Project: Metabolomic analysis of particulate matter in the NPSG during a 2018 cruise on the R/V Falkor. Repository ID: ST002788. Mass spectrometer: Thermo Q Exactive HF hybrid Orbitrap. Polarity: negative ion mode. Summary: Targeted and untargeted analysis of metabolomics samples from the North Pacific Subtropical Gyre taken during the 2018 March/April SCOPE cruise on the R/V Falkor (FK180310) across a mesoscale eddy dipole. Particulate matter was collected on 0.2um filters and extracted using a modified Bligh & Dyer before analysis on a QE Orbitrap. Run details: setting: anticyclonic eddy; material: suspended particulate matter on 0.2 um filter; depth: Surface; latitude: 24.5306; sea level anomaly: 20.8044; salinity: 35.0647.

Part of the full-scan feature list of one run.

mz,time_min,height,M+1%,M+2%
161.045,10.98,7.1e5,-,-
60.983,11.18,8.8e5,-,-
60.967,11.24,6.8e5,-,-
60.983,11.27,1.0e6,-,-
61.001,11.41,9.6e5,-,-
121.043,11.55,2.0e6,6,-
248.973,11.56,2.2e7,-,-
106.040,11.58,3.5e6,-,-
117.018,11.59,9.5e5,-,-
60.983,11.61,9.5e5,-,-
60.983,11.73,9.6e5,-,-
121.043,11.77,9.0e5,-,-
147.029,11.88,1.3e6,-,-
106.040,11.94,4.3e6,-,-
61.001,11.97,7.6e5,-,-
107.035,12.08,1.9e6,-,-
60.983,12.14,9.7e5,-,-
106.040,12.29,6.0e6,-,-
132.056,12.29,1.3e6,-,-
109.040,12.30,1.3e6,-,-
83.024,12.30,1.1e6,-,-
60.983,12.30,9.3e5,-,-
91.029,12.30,8.5e5,-,-
145.051,12.30,7.6e5,-,-
103.003,12.36,7.4e5,-,-
107.035,12.44,2.0e6,-,-
65.013,12.44,7.6e5,-,-
68.013,12.44,7.5e5,-,-
92.024,12.44,7.3e5,-,-
82.029,12.44,7.2e5,-,-
60.983,12.50,7.8e5,-,-
76.990,12.61,1.2e6,-,-
61.001,12.71,1.1e6,-,-
90.970,12.76,2.7e6,-,-
132.983,12.83,1.8e6,-,-
106.040,12.87,3.5e6,-,-
60.983,12.94,1.1e6,-,-
171.991,13.00,9.0e5,-,-
118.941,13.03,1.7e6,-,-
60.992,13.05,6.0e8,0,-
96.714,13.05,8.2e5,-,-
61.995,13.06,8.9e6,-,-
216.897,13.06,7.5e6,-,-
140.976,13.08,7.4e5,-,-
61.001,13.15,8.5e5,-,-
60.983,13.17,1.1e6,-,-
195.931,13.17,7.3e5,-,-
332.838,13.18,9.6e5,-,-
60.967,13.18,6.7e5,-,-
318.857,13.20,1.1e6,-,-
642.821,13.20,6.8e5,-,-
96.941,13.21,2.7e6,-,-
412.832,13.21,2.5e6,21,39
97.958,13.23,1.4e7,-,-
79.956,13.23,8.7e6,-,-
196.931,13.23,4.7e6,-,-
81.952,13.23,7.5e5,-,-
96.959,13.24,1.7e9,0,5
194.927,13.24,2.6e8,-,-
314.865,13.24,4.1e7,15,24
196.923,13.24,2.5e7,-,-
330.842,13.24,6.3e6,-,-
216.909,13.24,4.7e6,-,-
195.927,13.24,4.2e6,-,-
176.916,13.24,3.0e6,-,-
292.895,13.24,2.4e6,-,-
532.769,13.24,1.8e6,33,48
107.944,13.24,9.1e5,-,-
100.959,13.24,6.7e5,-,-
97.205,13.26,1.8e6,-,-
96.714,13.26,1.7e6,-,-
510.799,13.29,1.1e6,-,-
174.937,13.29,9.7e5,-,-
96.870,13.29,8.3e5,-,-
625.794,13.30,8.7e5,-,-
97.047,13.30,8.1e5,-,-
106.040,13.35,6.2e6,-,-
176.997,13.35,3.8e6,-,-
60.983,13.35,9.3e5,-,-
96.714,13.39,1.4e6,-,-
434.815,13.41,8.3e5,-,-
107.035,13.42,2.8e6,-,-
83.024,13.42,2.5e6,-,-
109.040,13.42,2.3e6,-,-
176.997,13.42,1.9e6,-,-
96.977,13.42,1.6e6,-,-
91.029,13.42,1.3e6,-,-
145.051,13.42,1.2e6,-,-
92.024,13.42,7.5e5,-,-
65.013,13.42,7.1e5,-,-
217.897,13.47,1.0e6,-,-
106.040,13.53,4.9e6,-,-
61.001,13.53,1.2e6,-,-
96.977,13.58,1.0e6,-,-
97.964,13.59,1.2e6,-,-
96.714,13.59,7.8e5,-,-
60.008,13.62,1.6e6,-,-
232.874,13.64,1.4e6,-,-
118.941,13.67,2.0e6,-,-
218.894,13.67,1.5e6,-,-
96.909,13.68,8.4e5,-,-
60.967,13.70,1.0e6,-,-
106.040,13.71,4.0e6,-,-
61.017,13.71,7.3e5,-,-
136.939,13.74,1.0e7,13,-
152.917,13.76,1.8e6,-,-
60.983,13.76,1.1e6,-,-
62.996,13.82,6.1e6,-,-
118.941,13.85,2.6e6,-,-
138.937,13.85,1.3e6,-,-
90.970,13.86,1.9e6,-,-
106.040,13.94,4.2e6,-,-
94.979,14.05,2.0e6,-,-
96.969,14.05,7.8e5,-,-
107.035,14.20,2.2e6,6,-
83.024,14.20,2.1e6,-,-
145.051,14.20,1.0e6,-,-
148.051,14.20,8.0e5,-,-
65.013,14.20,7.5e5,-,-
92.024,14.20,7.2e5,-,-
68.013,14.20,6.8e5,-,-
60.983,14.31,9.6e5,-,-
61.001,14.35,9.5e5,-,-
132.983,14.49,1.5e6,-,-
60.983,14.57,1.0e6,-,-
106.040,14.77,9.7e6,6,-
109.040,14.77,3.2e6,-,-
107.035,14.77,3.1e6,-,-
83.024,14.77,2.8e6,-,-
132.056,14.77,1.9e6,-,-
91.029,14.77,1.8e6,-,-
145.051,14.77,1.5e6,-,-
65.013,14.77,1.1e6,-,-
68.013,14.77,1.1e6,-,-
136.051,14.77,9.9e5,-,-
163.062,14.77,9.5e5,-,-
148.051,14.77,9.4e5,-,-
131.035,14.77,9.4e5,-,-
92.024,14.77,8.9e5,-,-
105.045,14.77,8.7e5,-,-
122.035,14.77,8.4e5,-,-
121.051,14.77,8.3e5,-,-
82.029,14.77,8.2e5,-,-
120.056,14.77,8.0e5,-,-
130.040,14.77,7.5e5,-,-
134.035,14.77,7.4e5,-,-
171.067,14.77,7.0e5,-,-
107.024,14.77,6.9e5,-,-
94.979,15.01,1.8e6,-,-
107.035,15.06,2.6e6,-,-
145.051,15.06,9.5e5,-,-
148.051,15.06,7.6e5,-,-
60.983,15.15,1.1e6,-,-
94.979,15.32,1.8e6,-,-
60.983,15.38,9.9e5,-,-
61.001,15.38,7.2e5,-,-
132.983,15.58,1.7e6,-,-
118.040,15.64,7.2e5,-,-
60.983,15.67,9.5e5,-,-
94.979,15.82,1.8e6,-,-
116.927,15.90,8.8e5,-,-
65.013,15.90,7.0e5,-,-
145.051,15.96,1.3e6,-,-
136.051,15.96,9.3e5,-,-
122.035,15.96,8.8e5,-,-
107.035,16.00,2.6e6,4,-
132.056,16.00,1.5e6,-,-
120.056,16.00,7.4e5,-,-
163.062,16.00,7.1e5,-,-
105.045,16.00,6.9e5,-,-
106.040,16.02,8.7e6,5,1
109.040,16.02,2.3e6,6,-
94.979,16.02,1.7e6,-,-
148.051,16.02,9.7e5,-,-
134.035,16.02,9.0e5,-,-
92.024,16.02,8.8e5,-,-
131.035,16.02,7.6e5,-,-
60.983,16.03,9.6e5,-,-
132.983,16.19,1.6e6,-,-
60.983,16.19,1.0e6,-,-
61.001,16.22,1.1e6,-,-
145.051,16.28,8.0e5,-,-
132.983,16.29,1.6e6,-,-
96.959,16.37,1.4e7,-,-
74.993,16.37,7.7e6,-,-
136.939,16.37,1.2e6,-,-
94.979,16.57,1.7e6,-,-
94.979,16.64,1.5e6,-,-
60.983,16.64,1.1e6,-,-
83.024,16.78,2.9e6,-,-
68.013,16.78,1.1e6,-,-
65.013,16.78,9.7e5,-,-
107.035,16.81,3.1e6,-,-
145.051,16.81,1.3e6,-,-
131.035,16.81,9.4e5,-,-
120.056,16.81,9.0e5,-,-
92.024,16.81,8.7e5,-,-
136.051,16.81,8.6e5,-,-
130.040,16.81,7.9e5,-,-
121.051,16.81,7.9e5,-,-
105.045,16.81,7.6e5,-,-
118.040,16.81,6.8e5,-,-
134.035,16.81,6.7e5,-,-
156.012,16.87,1.6e6,-,-
96.959,16.87,1.5e6,-,-
94.979,16.89,1.5e6,-,-
213.078,16.89,1.2e6,-,-
60.983,16.89,9.6e5,-,-
94.979,16.97,1.6e6,-,-
61.000,17.01,9.7e5,-,-
60.983,17.12,1.0e6,-,-
96.959,17.33,2.7e6,-,-
68.013,17.33,7.4e5,-,-
92.024,17.33,6.8e5,-,-
61.001,17.38,1.1e6,-,-
94.979,17.41,1.6e6,-,-
106.040,17.44,7.5e6,-,-
107.035,17.44,2.8e6,5,-
121.051,17.44,7.9e5,-,-
122.035,17.44,7.4e5,-,-
130.040,17.44,7.3e5,-,-
60.983,17.48,9.8e5,-,-
148.961,17.48,8.1e5,13,-
96.959,17.50,9.6e5,-,-
132.983,17.59,1.5e6,-,-
131.035,17.64,7.3e5,-,-
109.040,17.65,2.5e6,-,-
132.056,17.65,1.4e6,9,-
60.983,17.65,1.1e6,-,-
145.051,17.65,9.3e5,-,-
136.051,17.65,8.8e5,-,-
148.051,17.65,8.3e5,-,-
212.075,17.73,1.1e7,-,-
65.013,17.81,7.3e5,-,-
94.979,17.90,1.5e6,-,-
145.051,17.97,1.2e6,-,-
68.013,17.97,9.9e5,-,-
65.013,17.97,9.5e5,-,-
92.024,17.97,7.5e5,-,-
66.009,17.97,6.8e5,-,-
94.979,18.02,1.4e6,-,-
107.035,18.05,2.9e6,4,-
131.035,18.05,6.9e5,-,-
118.040,18.05,6.7e5,-,-
60.983,18.08,1.0e6,-,-
60.983,18.14,9.3e5,-,-
65.013,18.14,7.9e5,-,-
61.001,18.19,8.6e5,-,-
106.040,18.29,9.4e6,5,2
60.983,18.29,9.8e5,-,-
136.051,18.29,9.4e5,-,-
163.062,18.29,7.8e5,-,-
120.056,18.29,7.8e5,-,-
134.035,18.46,7.6e5,-,-
60.983,18.51,9.8e5,-,-
106.040,18.55,7.4e6,7,-
118.040,18.55,6.7e5,-,-
68.013,18.57,1.4e6,-,-
65.013,18.57,1.0e6,-,-
122.035,18.57,8.9e5,-,-
60.967,18.57,7.4e5,-,-
66.009,18.57,7.3e5,-,-
61.017,18.59,7.1e5,-,-
131.035,18.66,8.4e5,-,-
105.045,18.66,8.0e5,-,-
132.056,18.68,1.5e6,-,-
60.983,18.69,1.0e6,-,-
65.013,18.72,7.7e5,-,-
132.983,18.77,1.5e6,-,-
60.983,18.89,7.2e5,-,-
94.979,19.01,1.5e6,-,-
60.983,19.05,1.1e6,-,-
75.993,19.05,9.7e5,-,-
132.983,19.11,1.4e6,-,-
60.983,19.14,1.1e6,-,-
94.979,19.20,1.4e6,-,-
163.062,19.20,6.9e5,-,-
106.040,19.21,6.2e6,-,-
122.035,19.21,8.3e5,-,-
148.051,19.21,7.5e5,-,-
134.035,19.21,7.0e5,-,-
132.056,19.26,1.6e6,-,-
90.970,19.31,4.4e6,-,-
96.959,19.31,1.6e6,-,-
76.990,19.31,1.2e6,-,-
60.983,19.35,1.1e6,-,-
60.983,19.49,1.0e6,-,-
156.942,19.55,1.3e6,-,-
140.965,19.58,3.0e6,-,-
60.967,19.58,7.7e5,-,-
94.979,19.63,1.4e6,-,-
222.915,19.64,1.2e6,-,-
82.029,19.64,9.9e5,-,-
122.035,19.64,9.8e5,-,-
134.035,19.64,8.6e5,-,-
180.957,19.66,4.8e6,12,-
246.930,19.66,4.2e6,-,-
262.908,19.72,1.1e6,-,-
60.983,19.72,9.7e5,-,-
131.035,19.72,6.7e5,-,-
312.902,19.75,2.3e6,-,-
107.035,19.81,2.7e6,-,-
145.051,19.81,1.3e6,-,-
65.013,19.81,1.3e6,-,-
66.009,19.81,6.9e5,-,-
106.040,19.82,7.7e6,-,-
83.024,19.82,3.5e6,-,-
68.013,19.82,1.6e6,-,-
136.051,19.82,1.3e6,-,-
92.024,19.82,1.1e6,-,-
148.051,19.82,1.1e6,-,-
286.923,19.84,1.5e6,-,-
328.880,19.84,9.4e5,-,-
250.921,19.87,2.0e6,-,-
378.874,19.87,1.0e6,-,-
283.906,19.88,1.5e6,-,-
418.867,19.96,1.9e6,22,-
60.983,19.96,1.0e6,-,-
352.895,19.97,2.0e6,18,17
524.831,19.97,9.6e5,-,-
311.892,19.97,7.5e5,-,-
336.889,19.99,3.2e6,21,-
389.871,19.99,2.5e6,-,-
61.001,19.99,1.1e6,-,-
356.885,20.00,3.3e6,25,-
409.868,20.02,3.0e6,21,-
60.870,20.02,7.1e5,-,-
303.903,20.06,2.8e6,24,-
140.965,20.08,1.4e6,-,-
357.885,20.09,6.9e5,-,-
60.967,20.12,9.1e5,-,-
337.390,20.12,6.8e5,-,-
291.896,20.14,8.7e5,-,-
462.850,20.15,2.2e6,-,-
145.051,20.15,1.4e6,-,-
121.051,20.15,6.8e5,-,-
65.997,20.15,6.8e5,-,-
60.983,20.21,1.1e6,-,-
83.024,20.24,4.1e6,-,-
68.013,20.24,1.9e6,-,-
148.051,20.24,1.2e6,-,-
82.029,20.24,1.1e6,-,-
65.013,20.24,9.9e5,-,-
163.062,20.24,9.5e5,-,-
136.051,20.24,9.5e5,-,-
107.024,20.24,7.7e5,-,-
66.009,20.24,6.9e5,-,-
95.024,20.24,6.8e5,-,-
107.035,20.30,2.7e6,-,-
397.859,20.30,1.1e6,-,-
122.035,20.30,9.3e5,-,-
344.877,20.30,9.3e5,-,-
92.024,20.30,9.2e5,-,-
556.806,20.30,7.9e5,-,-
134.035,20.30,7.9e5,-,-
118.040,20.30,7.5e5,-,-
417.857,20.34,8.9e5,-,-
364.874,20.37,8.8e5,-,-
164.964,20.48,1.0e6,-,-
106.040,20.49,8.0e6,-,-
109.040,20.49,2.9e6,-,-
91.029,20.49,1.7e6,-,-
92.024,20.49,1.1e6,-,-
105.045,20.49,9.0e5,-,-
82.029,20.49,8.5e5,-,-
61.001,20.52,1.1e6,-,-
515.832,20.54,2.0e6,-,-
450.842,20.54,7.9e5,-,-
60.983,20.58,1.1e6,-,-
727.757,20.59,9.4e5,-,-
60.967,20.61,7.4e5,-,-
503.824,20.65,7.6e5,-,-
568.813,20.68,1.5e6,36,-
120.056,20.68,1.0e6,-,-
130.040,20.68,7.6e5,-,-
60.983,20.73,1.0e6,-,-
523.820,20.73,8.2e5,-,-
92.024,20.76,9.1e5,-,-
148.051,20.76,8.0e5,-,-
548.817,20.77,1.8e6,-,-
163.963,20.77,1.4e6,-,-
780.743,20.77,8.6e5,-,-
96.987,20.79,5.0e6,-,-
272.922,20.79,4.7e6,6,-
495.836,20.79,2.2e6,-,-
145.983,20.79,2.0e6,-,-
621.794,20.79,1.1e6,-,-
60.983,20.79,9.5e5,-,-
122.035,20.79,8.4e5,-,-
410.368,20.79,7.6e5,-,-
188.939,20.80,4.1e7,-,-
228.932,20.82,1.1e8,3,-
162.959,20.82,9.8e7,-,-
334.897,20.82,8.6e7,-,-
294.904,20.82,8.2e7,4,-
440.861,20.82,3.8e7,5,-
402.872,20.82,1.6e6,-,-
442.851,20.82,1.4e6,33,-
614.801,20.82,1.1e6,-,-
84.990,20.84,1.9e6,-,-
